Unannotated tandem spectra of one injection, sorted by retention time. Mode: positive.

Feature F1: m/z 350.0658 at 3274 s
<peaks>
304.0242 7.5
305.0275 10.0
322.0347 62.6
323.0380 100.0
</peaks>

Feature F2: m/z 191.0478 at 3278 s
<peaks>
116.9872 5.7
116.9958 12.4
119.0030 3.1
119.0114 6.3
120.0234 8.9
129.9586 15.2
144.9821 19.8
145.0273 9.6
145.9900 100.0
148.0404 3.8
163.0375 9.5
163.0504 10.8
163.1118 4.1
164.0007 4.4
175.0490 62.9
</peaks>

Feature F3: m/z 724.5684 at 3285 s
<peaks>
257.2095 5.3
276.0145 4.6
324.3671 4.8
338.1877 3.8
383.9655 4.1
439.0584 4.4
446.7951 5.7
505.1058 11.0
506.1061 28.5
514.6904 4.0
515.0510 4.6
523.1140 41.9
524.1171 100.0
526.5148 4.3
540.7308 5.3
580.0405 4.2
608.7628 5.6
616.1776 6.4
682.4485 5.3
690.5636 4.9
697.4991 4.8
697.6865 4.7
706.1027 5.4
707.7087 4.2
708.0237 3.9
</peaks>

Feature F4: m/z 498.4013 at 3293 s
<peaks>
139.0102 3.5
147.9521 4.1
216.1230 13.3
252.0530 3.5
280.9296 3.8
291.1935 13.2
307.2488 3.7
391.7432 100.0
409.0242 8.0
432.7830 7.6
453.1278 9.6
453.3415 18.0
469.5072 3.6
470.0435 6.4
473.1438 3.9
480.1254 16.2
481.1012 6.8
</peaks>

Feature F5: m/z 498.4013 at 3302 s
<peaks>
204.7834 4.0
210.1068 4.1
216.1239 12.7
247.7699 4.0
256.0071 4.5
299.1565 4.1
391.7443 100.0
392.2462 43.6
392.7491 8.3
406.1395 4.6
411.1677 6.3
432.7877 5.9
455.0295 5.5
481.1004 5.6
</peaks>

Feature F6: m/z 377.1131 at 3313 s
<peaks>
321.0506 13.2
331.0713 19.2
349.0817 100.0
</peaks>

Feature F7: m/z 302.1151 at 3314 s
<peaks>
174.0186 12.2
204.0444 7.1
220.0392 3.1
232.0393 26.5
247.0501 12.4
248.0342 5.7
257.0344 4.5
275.0451 100.0
</peaks>

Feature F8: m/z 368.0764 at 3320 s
<peaks>
210.1490 4.3
337.2122 52.1
350.0661 50.9
351.0694 100.0
</peaks>

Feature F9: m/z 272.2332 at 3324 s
<peaks>
79.9293 3.9
87.0102 4.2
100.9273 4.1
124.8281 5.5
153.0783 13.6
167.0941 36.0
193.0976 8.6
218.8704 4.2
228.0016 10.0
229.9813 41.0
230.9885 8.2
231.9973 20.6
236.0786 3.9
244.9924 5.7
245.0286 52.1
246.0125 100.0
267.7987 4.0
</peaks>

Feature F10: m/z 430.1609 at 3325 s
<peaks>
318.9227 6.7
320.9195 12.2
386.0872 100.0
413.0768 40.6
</peaks>

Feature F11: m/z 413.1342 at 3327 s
<peaks>
164.0008 3.1
249.1134 3.0
306.0764 4.3
342.0927 4.5
351.0704 3.0
368.0770 14.1
369.0798 86.6
378.1168 9.3
386.0790 4.9
395.0658 6.7
396.0695 66.5
396.1273 100.0
397.0721 5.6
404.7838 5.4
</peaks>

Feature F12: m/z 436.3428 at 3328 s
<peaks>
209.1650 26.9
210.1489 21.1
210.1683 11.1
211.1521 7.7
226.1915 55.9
227.1948 26.8
228.1592 4.1
326.2806 3.9
335.2448 4.6
336.2281 100.0
337.2317 88.9
417.3223 24.4
418.3257 39.1
</peaks>

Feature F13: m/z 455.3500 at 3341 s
<peaks>
209.1650 17.9
210.1489 4.6
210.1683 18.2
211.1523 3.8
226.1915 5.6
227.1949 5.7
336.2282 4.9
337.2318 15.1
338.2346 5.4
418.3260 4.0
435.3328 5.5
436.3365 71.6
437.3394 100.0
</peaks>

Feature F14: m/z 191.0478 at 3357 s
<peaks>
63.0408 4.8
80.0170 5.2
82.0852 4.5
97.9472 4.8
109.0223 5.3
119.0107 7.8
120.9479 4.6
129.9585 7.8
134.1498 4.6
144.9822 12.5
145.0271 10.3
145.9900 100.0
147.9606 5.8
148.0393 7.2
149.0221 5.4
163.0377 7.5
163.0504 13.9
167.8668 6.2
169.9614 5.1
175.0489 56.0
</peaks>

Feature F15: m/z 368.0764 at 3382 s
<peaks>
210.1489 5.8
242.1751 3.5
337.2122 70.3
350.0661 68.2
350.2883 6.2
351.0693 100.0
</peaks>

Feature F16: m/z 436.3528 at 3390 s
<peaks>
209.1649 27.4
210.1489 23.6
210.1683 12.5
211.1525 10.2
226.1915 53.8
227.1949 28.3
228.1594 4.0
335.2442 5.0
336.2283 100.0
337.2317 90.7
391.2957 4.5
391.3428 3.1
417.3224 26.5
418.3256 47.3
</peaks>

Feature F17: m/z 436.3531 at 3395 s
<peaks>
131.9706 3.9
154.0995 3.4
207.9235 3.5
209.1649 10.1
210.1490 8.4
210.1683 9.3
211.1524 8.4
226.1913 33.4
227.1947 24.3
228.1992 5.2
255.0654 3.6
281.9212 3.8
326.7943 3.6
336.2280 41.2
337.2313 59.9
338.2347 42.7
344.1046 3.6
369.0754 5.1
387.4535 3.6
391.2962 8.3
392.2991 100.0
397.7838 3.6
401.0860 3.8
408.2414 3.8
410.0763 7.4
418.3250 18.6
419.3279 17.7
434.0845 4.0
</peaks>

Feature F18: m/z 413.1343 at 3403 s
<peaks>
128.0951 4.2
139.9064 5.4
158.0009 4.6
162.8306 4.5
165.7998 4.3
167.1576 3.9
191.1767 4.2
211.1190 4.2
211.8168 4.1
220.8406 5.1
260.0615 4.6
272.3211 4.3
274.8033 4.4
299.2649 5.2
306.0752 7.1
324.0846 7.2
339.2677 5.3
342.0950 7.9
352.4332 4.6
368.0767 22.4
369.0797 100.0
369.1227 6.1
379.1795 5.0
386.0815 6.0
395.0664 13.0
396.0696 94.2
396.1277 90.3
397.0721 10.3
</peaks>

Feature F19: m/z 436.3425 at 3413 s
<peaks>
209.1650 22.9
210.1489 20.0
210.1683 8.2
211.1523 6.9
226.1914 50.8
227.1949 18.7
228.1595 4.8
326.2803 3.2
335.2440 6.2
336.2281 100.0
337.2315 65.8
417.3223 32.3
418.3257 31.8
</peaks>

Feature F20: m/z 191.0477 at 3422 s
<peaks>
106.8632 3.4
116.9875 4.2
116.9957 9.9
119.0115 7.5
120.0236 3.9
129.9587 11.6
144.9823 10.7
145.0270 15.4
145.9899 100.0
148.0395 3.4
163.0373 11.2
163.0500 7.2
164.0004 4.5
175.0489 73.4
</peaks>

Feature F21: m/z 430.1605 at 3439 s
<peaks>
127.0657 4.6
129.8553 4.1
139.1313 4.4
183.9837 5.9
188.1351 4.3
206.0611 4.4
213.0718 4.6
277.8637 4.7
311.2955 11.3
311.7827 4.2
318.9197 4.9
327.2164 24.6
331.1939 4.5
367.2100 6.7
368.0777 7.4
369.2382 5.9
370.2409 14.3
385.1030 100.0
398.2719 9.0
401.8740 4.3
402.0064 5.1
402.0616 8.3
410.0599 4.7
412.0502 3.9
412.0628 4.3
412.1286 8.9
413.0764 24.5
420.1920 4.2
</peaks>

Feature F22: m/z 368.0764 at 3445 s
<peaks>
210.1490 5.4
337.2122 53.5
350.0660 18.3
351.0694 100.0
</peaks>

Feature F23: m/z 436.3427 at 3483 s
<peaks>
120.0237 3.4
209.1648 22.5
210.1489 20.8
210.1682 10.0
211.1520 6.8
226.1914 51.0
227.1948 20.1
228.1597 4.8
309.2532 3.7
326.2802 3.2
335.2443 4.5
336.2281 100.0
337.2316 78.8
391.3423 5.9
417.3224 24.2
418.3256 33.0
</peaks>

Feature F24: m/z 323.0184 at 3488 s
<peaks>
251.0339 12.8
295.0238 17.5
304.0241 100.0
305.0276 24.4
323.0187 14.3
</peaks>

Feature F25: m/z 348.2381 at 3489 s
<peaks>
120.0237 3.2
267.8664 16.3
268.8507 6.2
269.8643 8.0
285.1697 3.4
303.0400 30.3
303.1800 6.0
320.0190 6.5
321.0507 100.0
331.0713 22.6
</peaks>

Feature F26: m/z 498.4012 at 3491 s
<peaks>
207.1379 4.6
216.0734 5.4
216.1234 13.1
220.9815 4.4
267.8243 5.3
269.0648 5.0
286.1742 5.4
291.1936 13.3
381.9737 4.8
391.7438 100.0
392.2453 54.9
392.7464 14.1
400.7968 5.2
422.9156 5.2
451.2455 5.8
480.9852 5.4
481.1019 12.2
481.3026 15.4
</peaks>

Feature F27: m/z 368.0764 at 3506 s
<peaks>
210.1489 3.4
337.2122 39.2
350.0661 70.7
351.0694 100.0
</peaks>

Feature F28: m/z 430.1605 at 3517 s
<peaks>
107.0240 4.2
120.0237 18.2
158.9022 4.2
163.1205 4.7
169.1574 4.6
208.9535 14.1
210.9504 7.3
238.8978 4.4
311.2948 30.8
318.9221 34.4
319.9249 12.1
320.9193 54.2
322.0336 7.6
329.0782 4.8
335.6971 4.3
341.0166 7.2
342.0182 12.6
349.2116 5.1
351.7116 4.5
368.0758 15.1
384.0509 6.2
385.1031 100.0
402.0605 26.7
403.0672 6.7
403.1095 6.8
412.0458 27.1
412.1292 7.3
413.0762 40.7
</peaks>

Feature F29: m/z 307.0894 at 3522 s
<peaks>
108.0443 8.2
109.0760 17.4
120.0235 10.8
121.0284 6.2
179.0487 3.4
187.9464 3.2
199.9709 3.5
200.0948 3.6
201.1023 100.0
201.9625 56.0
207.0440 18.0
208.0478 3.6
213.0546 12.2
213.9500 21.2
223.0391 4.0
228.9735 16.9
232.0395 5.2
234.0463 3.3
235.0388 6.6
251.0335 3.3
278.0363 4.5
278.0813 26.1
279.0855 4.3
280.8808 13.8
289.0190 5.5
297.0763 20.7
298.0842 59.2
298.2072 3.3
</peaks>

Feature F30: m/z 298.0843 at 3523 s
<peaks>
93.0574 5.6
108.0444 9.0
120.0236 9.2
175.0026 5.9
253.1649 3.6
280.0317 3.5
280.0970 4.3
280.2633 3.1
283.0792 3.6
284.0864 3.0
288.0715 7.0
289.0789 100.0
</peaks>

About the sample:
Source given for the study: environmental samples
MS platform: LTQ Orbitrap Velos Pro
This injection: material: stream water; time: day 21; treatment: DBNPA biocide; setting: East Elk stream; health: hydraulic fracturing unimpacted; microcosm type: biotic
Project: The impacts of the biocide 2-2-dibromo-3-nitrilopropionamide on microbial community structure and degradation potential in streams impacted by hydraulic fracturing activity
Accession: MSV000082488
